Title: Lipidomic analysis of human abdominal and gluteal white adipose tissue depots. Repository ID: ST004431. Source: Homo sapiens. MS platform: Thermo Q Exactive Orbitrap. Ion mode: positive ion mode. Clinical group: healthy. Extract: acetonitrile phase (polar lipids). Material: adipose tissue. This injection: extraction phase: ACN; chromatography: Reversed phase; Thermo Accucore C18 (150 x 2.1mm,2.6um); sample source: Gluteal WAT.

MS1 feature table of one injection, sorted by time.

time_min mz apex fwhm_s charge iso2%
0.76 316.212 1.8e8 8 - -
0.76 599.391 6.7e7 8 1 7
0.76 300.199 4.6e7 8 - -
0.76 555.365 3.6e7 8 - -
0.76 272.186 1.6e7 8 - -
0.76 360.238 1.3e7 10 - -
0.76 346.223 1.2e7 8 - -
0.76 441.333 1.1e7 8 1 -
0.76 486.363 1.1e7 8 - -
0.76 302.196 1.0e7 8 - -
0.76 643.417 4.4e6 8 - -
0.76 372.220 2.6e6 8 - -
0.76 529.386 2.4e6 8 - -
0.76 330.228 2.2e6 8 - -
0.76 557.370 2.2e6 10 - -
0.76 388.255 1.6e6 8 - -
0.76 344.228 1.5e6 8 - -
0.76 432.281 1.4e6 8 - -
0.76 274.202 1.2e6 16 - -
0.76 283.176 1.1e6 10 - -
0.76 476.308 9.7e5 13 - -
0.76 362.926 8.8e5 10 - -
0.76 352.897 6.7e5 10 - -
0.80 257.163 4.0e8 8 1 1
0.80 491.337 1.9e8 8 1 5
0.80 273.137 5.1e7 8 1 6
0.80 507.311 5.3e6 10 1 -
0.80 261.131 4.0e6 13 - -
0.80 305.157 3.2e6 10 - -
0.80 298.189 3.1e6 8 - -
0.80 258.160 2.7e6 8 - -
0.80 268.191 2.5e6 10 1 -
0.84 713.423 2.7e6 13 1 9
0.84 430.244 2.0e6 11 1 -
0.84 273.157 1.2e6 10 - -
0.84 284.220 9.7e5 8 - -
0.89 251.176 5.0e7 11 1 1
0.89 393.252 2.2e6 13 1 -
0.89 262.219 1.4e6 8 1 -
0.89 357.215 1.4e6 11 2 -
0.89 278.152 1.1e6 8 - -
0.89 273.168 9.8e5 16 - -
0.98 262.238 8.7e7 8 1 -
0.98 290.250 5.2e6 11 - -
0.98 261.110 1.2e6 8 - -
0.98 882.569 1.2e6 26 1 20
0.98 289.254 1.1e6 11 - -
0.98 306.264 9.8e5 11 - -
1.02 260.259 1.9e7 8 - -
1.02 441.789 7.2e6 26 2 -
1.02 384.773 3.9e6 29 2 -
1.02 498.805 3.0e6 26 2 -
1.02 419.775 2.0e6 29 2 -
1.02 514.313 1.2e6 16 - -
1.02 434.781 8.5e5 26 2 -
1.06 376.260 8.8e6 13 - -
1.06 421.318 6.3e6 13 - -
1.06 322.238 1.5e6 11 - -
1.06 425.775 1.2e6 16 2 -
1.06 362.759 1.1e6 24 2 -
1.06 537.439 7.4e5 13 - -
1.06 294.862 7.0e5 19 3 -
1.11 274.274 1.6e9 13 1 1
1.11 318.301 5.9e7 8 1 2
1.11 415.212 4.5e7 8 1 3
1.11 432.239 3.2e7 8 1 3
1.11 286.144 2.8e7 11 1 -
1.11 318.281 1.4e7 13 1 -
1.11 459.248 9.5e6 11 1 -
1.11 475.221 5.9e6 8 1 -
1.11 437.194 4.3e6 8 - -
1.11 453.168 3.8e6 8 1 -
1.11 317.285 3.8e6 13 - -
1.11 281.138 1.6e6 8 - -
1.11 296.256 1.6e6 8 - -
1.11 511.502 1.5e6 8 - -
1.11 391.354 1.4e6 11 1 -
1.11 256.264 1.3e6 13 - -
1.11 260.222 1.1e6 19 - -
1.11 360.328 1.1e6 11 - -
1.11 772.542 1.0e6 16 1 -
1.11 850.543 8.3e5 19 1 -
1.11 362.307 6.8e5 11 - -
1.16 460.270 4.6e7 11 1 6
1.16 454.292 2.9e7 11 1 3
1.16 381.203 8.3e6 11 1 -
1.16 325.140 7.2e6 11 - -
1.16 482.323 6.8e6 11 1 -
1.16 437.266 3.4e6 11 1 -
1.16 486.266 3.0e6 11 - -
1.16 446.255 2.5e6 11 - -
1.16 567.365 2.3e6 11 - -
1.16 441.208 9.6e5 11 - -
1.16 458.235 9.6e5 11 - -
1.16 259.170 6.8e5 18 - -
1.20 312.160 8.8e6 10 1 -
1.20 684.491 1.5e6 16 1 -
1.20 728.516 1.4e6 13 1 -
1.20 269.211 8.6e5 27 - -
1.24 640.464 2.0e6 16 1 -
1.24 316.285 1.3e6 16 - -
1.24 254.248 1.3e6 13 1 -
1.24 334.296 1.2e6 16 - -
1.28 290.269 2.0e8 13 1 2
1.28 425.317 5.5e7 11 1 4
1.28 272.259 1.3e7 13 1 -
1.28 552.412 2.0e6 13 1 6
1.28 596.438 1.9e6 16 1 -
1.28 288.254 1.9e6 13 1 41
1.28 316.265 1.5e6 13 1 -
1.28 307.249 8.8e5 8 - -
1.28 407.349 7.7e5 11 - -
1.28 338.247 7.2e5 11 1 -
1.28 286.311 7.1e5 11 - -
1.33 508.386 1.8e6 16 1 -
1.33 392.255 1.3e6 8 - -
1.37 288.290 1.6e6 16 1 70
1.37 464.359 1.3e6 27 1 -
1.37 420.333 8.0e5 19 1 -
1.42 304.300 1.5e6 13 1 -
1.42 320.207 9.6e5 8 - -
1.51 294.207 1.3e7 8 1 -
1.51 322.238 8.7e6 8 1 -
1.51 277.180 1.6e6 11 - -
1.55 365.137 1.2e6 11 - -
1.55 388.213 9.4e5 11 - -
1.64 346.332 6.1e6 13 1 2
1.64 386.162 1.7e6 8 - -
1.64 312.265 7.4e5 11 - -
1.64 267.196 7.1e5 13 1 -
1.69 302.306 1.1e8 11 1 2
1.69 288.254 4.7e6 8 1 -
1.69 358.202 4.2e6 11 - -
1.69 313.144 3.6e6 11 1 -
1.69 335.126 3.4e6 11 - -
1.69 346.313 2.2e6 11 1 -
1.69 351.100 1.9e6 11 - -
1.69 310.236 9.9e5 8 - -
1.69 256.300 6.7e5 11 - -
1.82 258.280 7.6e6 11 1 -
1.82 608.392 8.4e5 13 - -
1.86 267.173 5.3e6 11 1 -
1.86 314.342 9.4e5 8 1 -
1.91 318.301 1.4e7 11 1 2
1.91 301.142 1.4e7 11 1 -
1.91 279.160 7.7e6 11 1 -
1.91 324.217 3.4e6 11 1 -
1.91 317.116 1.7e6 11 1 -
1.91 300.291 1.6e6 13 1 -
1.91 468.391 7.2e5 11 1 -
1.95 399.252 1.8e6 11 - -
2.04 435.119 9.3e5 11 - -
2.13 273.254 2.1e6 8 - -
2.13 295.236 6.7e5 8 - -
2.22 288.254 1.1e6 11 - -
2.22 678.481 9.5e5 11 1 11
2.22 778.450 6.6e5 16 1 -
2.26 634.454 1.6e6 13 1 -
2.26 494.326 7.4e5 16 1 -
2.35 590.428 2.3e6 11 1 7
2.35 425.216 9.4e5 11 - -
2.35 403.234 8.6e5 11 - -
2.39 258.243 5.5e6 11 1 -
2.39 546.402 2.7e6 11 1 -
2.39 544.341 1.6e6 13 1 5
2.48 502.375 2.7e6 13 1 -
2.48 502.294 1.5e6 11 1 -
2.53 520.341 3.6e6 13 1 5
2.53 458.349 2.7e6 11 1 -
2.53 326.379 1.8e6 16 1 -
2.53 688.522 7.8e5 13 1 -
2.57 398.234 3.7e6 8 1 -
2.57 644.496 1.1e6 11 1 -
2.62 414.322 1.7e6 13 1 -
2.62 600.470 1.4e6 13 1 -
2.66 330.337 9.6e6 11 1 2
2.66 370.296 9.6e5 13 1 -
2.70 556.443 1.8e6 11 1 -
2.70 398.327 1.1e6 11 1 -
2.70 343.204 7.1e5 11 - -
2.79 356.353 4.2e6 11 1 -
2.79 342.374 1.3e6 11 1 -
2.79 443.422 1.2e6 13 1 -
2.79 644.496 1.2e6 11 1 -
2.79 312.265 6.8e5 8 - -
2.84 746.460 4.0e6 11 1 11
2.84 751.416 3.1e6 8 1 -
2.84 468.391 2.1e6 13 1 -
2.84 774.492 1.3e6 11 1 -
2.84 448.416 1.3e6 11 - -
2.84 286.311 9.7e5 11 - -
2.84 767.388 7.9e5 11 - -
2.93 424.364 3.3e6 13 1 4
2.93 556.443 2.2e6 11 1 -
2.97 730.466 1.6e7 11 1 11
2.97 735.421 8.1e6 11 1 11
2.97 751.393 4.5e6 8 1 -
2.97 758.496 4.4e6 11 1 -
2.97 402.359 1.5e6 11 1 -
2.97 746.564 8.6e5 14 1 11
3.02 512.417 2.8e6 11 1 4
3.02 346.332 9.6e5 11 - -
3.06 702.538 1.3e6 14 1 9
3.11 468.391 2.9e6 11 1 5
3.11 350.327 7.9e5 30 1 -
3.15 530.349 2.6e7 11 1 7
3.15 502.317 2.1e7 11 1 6
3.15 485.291 1.2e7 11 1 -
3.15 507.273 3.9e6 8 1 -
3.15 556.345 3.1e6 8 1 -
3.15 424.364 3.1e6 14 1 12
3.15 523.247 3.0e6 8 1 -
3.15 658.512 1.9e6 16 1 8
3.15 516.333 1.7e6 8 - -
3.15 528.314 1.6e6 8 - -
3.15 555.349 8.0e5 8 - -
3.15 337.201 7.0e5 8 - -
3.20 614.485 2.1e6 16 1 8
3.24 496.341 1.1e7 13 1 5
3.24 570.459 2.7e6 16 1 7
3.24 380.338 2.2e6 11 1 -
3.24 363.311 9.7e5 8 1 -
3.29 336.327 1.7e6 11 1 -
3.29 376.319 1.5e6 11 - -
3.29 399.395 8.7e5 11 - -
3.33 529.400 3.5e7 13 1 5
3.33 383.205 5.5e6 128 1 -
3.33 526.432 3.2e6 16 1 6
3.33 528.394 2.3e6 13 - -
3.33 551.382 1.4e6 11 - -
3.38 522.356 3.9e6 13 1 -
3.38 374.303 2.0e6 11 - -
3.38 319.285 1.6e6 13 - -
3.38 336.311 1.5e6 13 - -
3.38 397.379 9.6e5 13 - -
3.42 712.455 3.5e7 16 1 -
3.42 717.410 5.6e6 11 - -
3.42 352.321 4.8e6 11 1 -
3.42 259.169 4.6e6 8 - -
3.42 482.406 4.2e6 16 1 4
3.42 740.483 3.6e6 8 1 -
3.46 714.470 1.8e9 11 1 11
3.46 719.424 1.7e8 11 1 12
3.46 742.500 1.4e8 11 1 13
3.46 735.398 6.3e7 13 1 15
3.46 473.192 2.6e7 11 1 -
3.46 307.129 1.8e7 11 - -
3.46 728.484 1.3e7 11 1 13
3.46 529.255 1.1e7 11 - -
3.46 585.317 8.9e6 11 - -
3.46 715.406 5.1e6 11 - -
3.46 361.223 4.4e6 363 - -
3.46 325.140 1.5e6 8 - -
3.46 755.495 1.3e6 8 - -
3.46 487.353 1.2e6 16 1 -
3.46 756.520 1.1e6 11 - -
3.46 602.345 8.1e5 8 - -
3.46 284.332 7.1e5 182 - -
3.46 275.258 6.7e5 13 - -
3.46 804.403 6.6e5 8 - -
3.51 438.379 6.0e6 16 1 4
3.51 742.569 9.5e5 13 - -
3.51 480.309 7.3e5 13 - -
3.60 394.353 2.1e6 21 1 -
3.60 315.232 1.8e6 8 - -
3.60 730.463 9.8e5 16 - -
3.60 654.333 8.3e5 80 1 11
3.64 315.253 8.3e5 8 - -
3.64 672.527 7.1e5 16 1 -
3.69 309.327 1.4e6 11 1 -
3.69 628.501 1.0e6 19 1 7
3.73 480.346 1.9e6 14 1 -
3.78 485.362 6.8e6 11 1 -
3.78 427.358 3.9e6 11 1 -
3.78 508.438 1.7e6 11 1 -
3.78 445.369 1.5e6 11 - -
3.78 584.475 1.2e6 19 1 -
3.78 430.390 9.7e5 11 - -
3.82 471.454 2.7e6 11 1 5
3.87 358.369 3.7e6 11 1 -
3.87 440.411 3.6e6 11 1 -
3.87 540.449 1.6e6 19 1 6
3.87 357.312 1.1e6 11 - -
3.91 438.299 9.0e5 11 - -
3.96 404.302 1.8e7 11 1 3
3.96 409.257 8.5e6 8 1 -
3.96 432.333 7.0e6 13 1 -
3.96 271.191 3.8e6 11 1 -
3.96 425.231 3.2e6 8 1 -
3.96 496.422 2.2e6 19 1 5
4.09 515.292 4.3e6 8 1 -
4.09 452.396 3.6e6 19 1 4
4.09 263.009 8.5e5 8 - -
4.13 383.205 5.2e6 375 - -
4.18 300.291 3.5e6 11 1 -
4.18 408.370 1.2e6 19 1 -
4.22 430.391 1.4e6 13 1 -
4.22 583.416 9.1e5 8 1 -
4.35 554.178 9.0e5 11 1 -
4.40 515.292 5.6e6 11 1 -
4.40 532.318 1.3e6 16 - -
4.40 537.274 6.7e5 16 - -
4.45 406.281 3.1e6 384 1 3
4.54 728.487 9.7e5 8 - -
4.58 524.373 6.1e6 14 1 5
4.67 692.311 2.8e6 8 1 -
4.67 697.266 1.0e6 8 - -
4.67 364.343 8.1e5 11 1 -
4.67 720.342 7.8e5 8 - -
4.76 482.326 7.6e5 11 - -
4.85 499.485 5.6e6 11 1 5
4.90 717.460 6.9e5 8 - -
4.94 902.397 2.8e6 8 1 -
4.94 885.369 1.3e6 8 1 -
4.94 930.428 9.3e5 8 - -
4.98 362.299 2.5e6 13 2 -
4.98 723.590 1.1e6 16 1 12
5.03 340.285 3.4e6 13 2 -
5.03 679.563 1.0e6 11 1 -
5.07 468.359 1.3e6 11 1 -
5.16 725.522 8.2e5 48 2 -
5.20 692.310 3.7e6 11 1 -
5.20 697.266 1.5e6 11 - -
5.20 720.342 9.2e5 8 - -
5.20 703.509 8.9e5 45 2 -
5.25 468.442 1.7e6 11 1 -
5.25 681.496 1.4e6 42 2 -
5.29 659.483 1.5e6 48 2 -
5.34 565.405 2.0e6 18 - -
5.34 628.196 1.5e6 11 1 40
5.38 637.470 1.7e6 48 2 -
5.42 615.457 1.8e6 50 2 -
5.42 284.296 1.6e6 21 1 -
5.47 593.444 2.1e6 48 2 -
5.47 566.410 1.0e6 21 - -
5.47 568.428 9.4e5 11 1 -
5.51 328.322 2.3e6 11 1 -
5.51 567.420 9.8e5 11 - -
5.51 463.320 8.9e5 8 - -
5.56 571.431 1.9e6 48 2 -
5.60 413.267 1.6e7 74 1 4
5.60 436.343 1.1e7 77 1 5
5.60 540.428 3.6e6 11 1 -
5.60 429.241 3.3e6 66 1 6
5.60 549.417 1.9e6 50 2 -
5.64 527.404 1.5e6 45 2 -
5.69 391.285 2.2e7 29 1 -
5.69 378.250 1.2e6 379 - -
5.69 279.160 1.1e6 58 1 -
5.69 362.226 8.6e5 349 - -
5.73 510.453 1.7e6 8 1 -
5.73 505.391 1.2e6 50 2 -
5.73 476.330 1.1e6 50 1 5
5.73 554.480 8.5e5 16 1 -
5.73 459.303 7.9e5 53 1 -
5.78 371.316 1.1e7 13 1 3
5.78 416.374 5.2e6 13 1 -
5.78 388.343 1.4e6 13 1 -
5.78 483.378 8.9e5 45 2 -
5.82 393.298 7.6e6 11 1 -
5.82 527.516 8.0e5 13 1 -
5.82 409.272 7.3e5 11 - -
5.86 451.319 4.1e7 11 1 4
5.86 473.301 2.1e7 11 1 4
5.86 496.377 1.6e7 11 1 5
5.86 482.362 2.0e6 8 - -
5.86 489.275 1.8e6 8 - -
5.86 499.297 1.1e6 8 - -
5.86 522.374 1.0e6 8 - -
6.00 504.362 1.0e6 61 1 8
6.04 463.379 1.2e6 11 - -
6.13 934.643 2.7e6 11 1 21
6.13 955.572 1.4e6 11 1 -
6.13 939.598 1.0e6 11 1 -
6.17 368.426 3.3e6 53 1 4
6.22 702.215 1.3e6 11 1 43
6.31 354.301 1.8e6 13 2 -
6.31 376.315 1.1e6 13 2 -
6.40 441.299 2.0e6 59 1 4
6.44 419.317 1.6e6 61 1 -
6.44 464.375 1.1e6 45 1 5
6.49 565.406 2.5e6 11 1 -
6.58 503.330 1.9e6 8 - -
6.58 548.388 1.1e6 8 - -
6.80 312.327 9.0e5 56 1 -
6.93 338.342 3.9e6 11 1 -
6.93 455.314 8.0e5 43 1 -
6.93 360.325 7.5e5 11 - -
6.98 493.351 2.5e6 32 1 5
7.02 488.396 3.2e6 35 1 -
7.02 516.427 2.1e6 40 1 6
7.02 509.326 7.1e5 37 1 -
7.15 552.198 1.2e6 29 1 31
7.15 776.234 1.0e6 13 1 55
7.15 673.530 9.3e5 16 1 10
7.20 568.459 2.0e6 11 1 -
7.37 492.406 2.2e6 43 1 6
7.42 447.348 3.8e6 43 1 4
7.46 469.330 5.2e6 40 1 5
7.46 485.304 1.2e6 27 1 6
